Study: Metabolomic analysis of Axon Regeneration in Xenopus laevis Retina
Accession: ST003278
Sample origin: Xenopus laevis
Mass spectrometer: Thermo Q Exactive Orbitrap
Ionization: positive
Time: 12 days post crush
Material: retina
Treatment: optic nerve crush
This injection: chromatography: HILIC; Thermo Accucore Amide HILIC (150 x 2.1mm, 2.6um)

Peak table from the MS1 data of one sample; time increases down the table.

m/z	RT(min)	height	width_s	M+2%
284.339	1.49	2.8e5	12	-
449.286	1.49	2.5e5	7	-
371.091	1.49	2.5e5	9	-
354.148	1.49	2.4e5	13	-
376.259	1.49	2.2e5	12	-
437.235	1.49	2.0e5	7	-
453.166	1.49	2.0e5	8	-
524.315	1.49	2.0e5	15	-
437.193	1.49	1.9e5	9	-
493.313	1.49	1.9e5	7	-
418.271	1.49	1.8e5	10	-
334.286	1.49	1.8e5	14	-
331.208	1.49	1.7e5	10	-
519.867	1.49	1.7e5	10	-
172.169	1.49	1.6e5	19	-
786.475	1.49	1.6e5	22	-
443.333	1.49	1.6e5	9	-
655.400	1.49	1.6e5	16	-
182.055	1.49	1.5e5	9	-
119.118	1.49	1.5e5	12	-
167.154	1.49	1.4e5	14	-
422.245	1.49	1.1e5	9	-
241.046	1.49	1.1e5	8	-
405.052	1.49	1.1e5	18	-
279.086	1.49	1.1e5	13	-
403.081	1.49	1.1e5	12	-
445.311	1.49	1.1e5	10	-
458.347	1.49	1.0e5	21	-
83.057	1.51	2.2e5	10	-
83.066	1.51	1.0e5	12	-
342.101	1.53	6.3e5	13	-
522.318	1.53	5.6e5	23	-
278.067	1.53	4.5e5	7	-
199.001	1.53	2.7e5	12	-
283.174	1.53	2.5e5	19	-
146.980	1.53	2.4e5	15	-
272.294	1.53	1.7e5	13	-
273.167	1.53	1.7e5	10	-
562.893	1.53	1.6e5	8	-
279.101	1.53	1.5e5	10	-
374.341	1.53	1.5e5	21	-
480.289	1.53	1.4e5	16	-
479.295	1.53	1.4e5	16	-
699.426	1.53	1.3e5	20	-
190.143	1.53	1.2e5	68	-
405.238	1.53	1.0e5	8	-
534.885	1.53	1.0e5	8	-
440.409	1.55	1.1e6	10	-
108.068	1.55	9.4e4	191	-
463.352	1.56	1.5e5	10	-
615.936	1.56	1.3e5	10	-
100.076	1.56	9.4e4	73	-
240.027	1.56	9.3e4	10	-
84.058	1.58	7.6e5	38	-
100.087	1.58	5.8e5	16	-
389.256	1.58	2.8e5	12	-
83.068	1.58	1.5e5	17	-
79.990	1.60	4.6e5	7	-
91.114	1.67	2.7e5	50	-
349.182	1.70	2.2e5	5	-
83.059	1.70	1.6e5	4	-
432.279	1.72	1.2e6	7	-
476.306	1.72	1.1e6	5	-
416.227	1.72	5.7e5	7	-
197.128	1.72	4.8e5	7	-
560.326	1.72	2.3e5	6	-
516.301	1.72	1.7e5	7	-
81.046	1.76	1.1e5	12	-
83.059	1.77	3.4e5	5	-
83.053	1.77	1.2e5	22	-
284.324	1.79	1.5e5	6	-
83.056	1.83	2.6e5	8	-
328.138	1.84	1.3e6	15	-
520.332	1.84	9.3e5	16	-
604.352	1.84	2.8e5	21	-
477.309	1.84	2.6e5	14	-
334.158	1.84	2.5e5	16	-
358.258	1.84	1.2e5	22	-
207.159	1.84	1.0e5	68	-
94.065	1.86	3.1e5	46	-
80.050	1.90	3.7e5	161	-
122.081	1.90	1.2e5	76	-
83.057	1.91	2.9e5	8	-
210.170	1.91	1.6e5	30	-
88.113	1.93	6.2e5	6	-
282.315	1.93	5.4e5	13	-
79.990	1.93	4.0e5	12	-
277.113	1.93	3.6e5	13	-
342.101	1.93	2.9e5	5	-
155.154	1.93	1.7e5	10	-
331.208	1.93	1.4e5	6	-
512.088	1.93	1.2e5	24	-
102.066	1.93	9.7e4	18	-
497.235	1.93	9.6e4	18	-
564.358	1.95	8.6e5	13	-
557.178	1.95	7.4e5	15	-
208.118	1.95	5.2e5	21	-
250.201	1.95	5.2e5	29	-
139.050	1.95	4.2e5	16	-
387.086	1.95	3.1e5	13	-
330.227	1.95	3.0e5	14	-
602.236	1.95	2.9e5	23	-
648.379	1.95	2.6e5	14	-
521.335	1.95	2.6e5	14	-
462.241	1.95	2.5e5	14	-
692.405	1.95	2.4e5	16	-
336.273	1.95	2.2e5	15	-
698.423	1.95	2.2e5	17	-
511.084	1.95	2.1e5	18	-
279.085	1.95	1.8e5	9	-
360.237	1.95	1.8e5	14	-
252.109	1.95	1.7e5	10	-
215.125	1.95	1.7e5	5	-
355.124	1.95	1.6e5	15	-
403.192	1.95	1.4e5	14	-
312.216	1.95	1.4e5	19	-
460.253	1.95	1.4e5	13	-
428.336	1.95	1.3e5	84	-
472.362	1.95	1.2e5	24	-
309.246	1.95	1.1e5	16	-
168.065	1.95	1.1e5	22	-
126.111	1.95	1.0e5	53	-
354.188	1.95	1.0e5	16	-
266.196	1.95	9.5e4	72	-
83.057	1.98	2.3e5	12	-
168.123	1.98	1.9e5	133	-
134.081	1.98	1.2e5	86	-
87.056	1.98	1.1e5	87	-
74.096	2.00	1.2e5	12	-
323.138	2.00	1.1e5	53	-
297.246	2.00	1.0e5	19	-
83.062	2.02	1.3e6	4	-
83.062	2.02	4.9e5	4	-
79.030	2.02	2.0e5	163	-
278.232	2.02	1.3e5	14	-
225.145	2.02	1.3e5	9	-
81.044	2.02	9.7e4	22	-
113.107	2.07	1.2e6	15	-
251.185	2.07	1.1e6	70	-
299.313	2.07	9.5e5	16	-
277.077	2.07	8.8e5	16	-
608.384	2.07	6.3e5	24	-
132.102	2.07	5.3e5	12	-
273.167	2.07	5.0e5	12	-
118.086	2.07	4.6e5	12	-
180.088	2.07	4.5e5	30	-
387.086	2.07	4.3e5	15	-
217.077	2.07	4.3e5	31	-
326.253	2.07	4.0e5	20	-
318.278	2.07	4.0e5	15	-
558.181	2.07	3.9e5	16	-
301.075	2.07	3.7e5	13	-
495.089	2.07	3.1e5	16	-
452.321	2.07	2.6e5	16	-
371.091	2.07	2.4e5	7	-
172.169	2.07	2.1e5	9	-
144.138	2.07	2.0e5	13	-
546.399	2.07	1.8e5	6	-
321.130	2.07	1.7e5	12	-
708.510	2.07	1.7e5	17	-
445.334	2.07	1.6e5	13	-
332.271	2.07	1.6e5	7	-
293.108	2.07	1.5e5	10	-
338.149	2.07	1.5e5	13	-
298.185	2.07	1.4e5	29	-
479.295	2.07	1.3e5	16	-
269.214	2.07	1.2e5	49	-
405.052	2.07	1.2e5	9	-
403.081	2.07	1.1e5	35	-
309.226	2.07	1.1e5	15	-
502.372	2.07	1.1e5	18	-
286.273	2.07	1.1e5	12	-
408.367	2.07	1.0e5	31	-
294.227	2.07	9.9e4	99	-
173.078	2.07	9.7e4	23	-
527.079	2.07	9.7e4	10	-
150.058	2.07	9.3e4	19	-
460.268	2.09	1.3e6	14	-
305.156	2.09	7.2e5	6	-
261.130	2.09	7.1e5	6	-
483.164	2.09	7.0e5	14	-
217.104	2.09	6.2e5	12	-
393.285	2.09	5.5e5	7	-
432.237	2.09	5.3e5	7	-
342.101	2.09	5.0e5	6	-
421.316	2.09	4.2e5	15	-
367.283	2.09	3.9e5	15	-
312.289	2.09	3.7e5	10	-
399.250	2.09	2.8e5	14	-
179.063	2.09	2.5e5	16	-
365.156	2.09	2.4e5	8	-
394.352	2.09	2.2e5	15	-
438.378	2.09	2.1e5	15	-
160.133	2.09	1.5e5	13	-
200.200	2.09	1.5e5	13	-
167.154	2.09	1.5e5	9	-
590.425	2.09	1.3e5	32	-
656.393	2.09	1.2e5	13	-
203.995	2.09	1.1e5	6	-
574.910	2.11	7.1e5	13	-
